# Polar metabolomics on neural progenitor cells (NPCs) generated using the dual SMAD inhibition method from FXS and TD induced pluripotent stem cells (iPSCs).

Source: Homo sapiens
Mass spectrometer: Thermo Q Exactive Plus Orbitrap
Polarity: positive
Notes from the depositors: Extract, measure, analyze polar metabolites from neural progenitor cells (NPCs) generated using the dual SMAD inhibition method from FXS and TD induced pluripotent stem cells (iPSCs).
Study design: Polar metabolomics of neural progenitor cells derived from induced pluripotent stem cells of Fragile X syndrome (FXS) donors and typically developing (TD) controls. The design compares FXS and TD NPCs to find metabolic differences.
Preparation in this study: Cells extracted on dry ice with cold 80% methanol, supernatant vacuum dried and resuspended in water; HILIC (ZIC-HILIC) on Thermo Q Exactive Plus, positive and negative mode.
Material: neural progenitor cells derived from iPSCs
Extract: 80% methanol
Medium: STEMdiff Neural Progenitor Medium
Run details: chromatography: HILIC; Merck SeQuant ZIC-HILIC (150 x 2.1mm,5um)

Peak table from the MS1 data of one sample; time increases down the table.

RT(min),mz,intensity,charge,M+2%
6.33,177.113,4.5e4,-,-
6.33,131.061,4.5e4,-,-
6.36,124.087,4.5e5,-,-
6.36,99.056,3.0e5,-,-
6.36,125.082,2.9e5,-,-
6.36,146.980,2.6e5,-,-
6.36,126.055,2.2e5,-,-
6.36,161.096,1.8e5,-,-
6.36,288.203,1.8e5,-,-
6.36,175.071,1.6e5,-,-
6.36,143.118,1.5e5,-,-
6.36,155.154,1.5e5,-,-
6.36,99.092,1.5e5,-,-
6.36,154.098,1.2e5,-,-
6.36,168.069,1.1e5,-,-
6.36,120.066,1.0e5,-,-
6.36,132.066,9.9e4,-,-
6.36,138.103,9.2e4,-,-
6.36,257.074,9.1e4,-,-
6.36,362.101,8.4e4,-,-
6.36,197.165,8.1e4,-,-
6.36,157.170,8.0e4,-,-
6.36,202.108,7.8e4,-,-
6.36,152.071,6.9e4,-,-
6.36,128.047,6.5e4,-,-
6.36,126.103,6.5e4,-,-
6.36,128.144,6.3e4,-,-
6.36,150.066,5.9e4,-,-
6.36,407.159,4.6e4,-,-
6.38,130.086,5.7e5,1,-
6.38,129.102,2.8e5,-,-
6.38,190.107,2.8e5,-,-
6.38,174.998,2.5e5,-,-
6.38,284.197,1.6e5,-,-
6.38,221.075,1.6e5,-,-
6.38,356.185,1.5e5,-,-
6.38,208.100,1.1e5,-,-
6.38,197.053,1.1e5,-,-
6.38,158.045,1.1e5,-,-
6.38,190.120,1.1e5,-,-
6.38,158.081,6.8e4,-,-
6.38,428.275,6.7e4,-,-
6.38,260.053,6.5e4,-,-
6.38,158.118,5.6e4,-,-
6.38,252.144,5.4e4,-,-
6.38,105.070,5.4e4,-,-
6.38,184.073,4.7e4,-,-
6.40,166.072,5.4e5,-,-
6.40,217.118,2.3e5,-,-
6.40,162.076,1.8e5,-,-
6.40,222.097,1.6e5,-,-
6.40,202.043,1.5e5,-,-
6.40,193.095,1.2e5,-,-
6.40,196.064,1.1e5,-,-
6.40,544.457,8.7e4,-,-
6.40,226.180,5.2e4,-,-
6.40,186.113,4.2e4,-,-
6.43,162.050,4.5e5,-,-
6.43,117.074,2.6e5,-,-
6.43,364.171,1.9e5,-,-
6.43,222.108,1.6e5,-,-
6.43,156.077,1.4e5,-,-
6.43,298.161,1.2e5,-,-
6.43,320.143,1.1e5,-,-
6.43,263.135,7.6e4,-,-
6.43,149.096,7.2e4,-,-
6.43,209.069,6.7e4,-,-
6.43,155.107,5.7e4,-,-
6.43,73.078,5.2e4,-,-
6.45,167.107,8.7e4,-,-
6.45,278.123,7.9e4,-,-
6.45,301.111,7.3e4,-,-
6.45,238.086,6.1e4,-,-
6.45,228.196,6.0e4,-,-
6.45,141.077,6.0e4,-,-
6.45,270.145,5.9e4,-,-
6.45,78.956,5.4e4,-,-
6.45,173.092,4.8e4,-,-
6.47,145.097,1.9e5,-,-
6.47,100.051,1.7e5,-,-
6.47,123.067,1.3e5,-,-
6.47,220.041,9.0e4,-,-
6.47,144.077,7.0e4,-,-
6.47,116.053,6.0e4,-,-
6.47,103.087,5.7e4,-,-
6.47,178.098,4.7e4,-,-
6.47,166.046,4.5e4,-,-
6.47,234.134,4.1e4,-,-
6.50,112.087,5.3e5,-,-
6.50,148.097,1.3e5,-,-
6.50,279.101,8.9e4,-,-
6.50,306.081,7.5e4,-,-
6.50,164.930,6.8e4,-,-
6.50,82.014,6.0e4,-,-
6.52,192.138,2.1e5,-,-
6.55,143.082,1.1e5,-,-
6.55,244.098,5.8e4,-,-
6.57,94.046,9.3e4,-,-
6.59,297.080,3.4e5,-,-
6.59,194.085,2.7e5,-,-
